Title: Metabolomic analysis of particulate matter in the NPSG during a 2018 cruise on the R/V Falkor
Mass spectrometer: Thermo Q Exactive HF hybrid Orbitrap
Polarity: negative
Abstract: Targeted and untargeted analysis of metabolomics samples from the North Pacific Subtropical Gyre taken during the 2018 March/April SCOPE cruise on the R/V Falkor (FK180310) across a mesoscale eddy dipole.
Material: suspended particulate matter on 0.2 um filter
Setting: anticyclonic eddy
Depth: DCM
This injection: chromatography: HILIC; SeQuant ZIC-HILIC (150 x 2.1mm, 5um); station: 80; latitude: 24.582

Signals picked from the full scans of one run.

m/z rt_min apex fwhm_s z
151.039 5.76 8.7e4 15 -
257.140 5.77 1.9e5 42 -
60.974 5.77 1.4e5 37 -
231.124 5.77 1.4e5 23 -
319.140 5.77 1.2e5 18 -
199.061 5.77 9.2e4 11 -
431.229 5.77 8.7e4 9 -
449.240 5.77 8.0e4 7 -
114.935 5.79 6.2e5 24 -
315.145 5.79 1.7e5 90 -
215.074 5.79 1.1e5 10 -
225.113 5.79 1.0e5 6 -
359.172 5.79 9.4e4 10 -
139.075 5.79 9.2e4 17 -
137.940 5.80 1.6e5 26 -
61.009 5.80 1.5e5 29 -
293.125 5.80 1.0e5 13 -
389.218 5.80 9.3e4 14 -
259.082 5.80 8.7e4 6 -
146.024 5.80 7.1e4 6 -
345.156 5.82 1.2e5 55 -
61.010 5.82 1.2e5 6 -
214.080 5.82 9.8e4 10 -
78.918 5.82 8.7e4 6 -
128.034 5.83 5.1e5 27 -
293.161 5.83 1.2e5 6 -
213.113 5.83 9.2e4 12 -
243.160 5.83 8.6e4 9 -
277.166 5.85 1.4e5 47 -
127.075 5.85 1.2e5 36 -
325.185 5.85 1.1e5 6 -
150.066 5.87 3.2e5 11 -
133.051 5.87 2.8e5 8 -
118.040 5.87 2.2e5 5 -
99.019 5.87 1.5e5 13 -
239.140 5.87 1.2e5 27 -
157.015 5.87 1.1e5 27 -
96.008 5.87 9.8e4 6 -
183.066 5.87 8.4e4 15 -
99.925 5.88 1.1e5 6 -
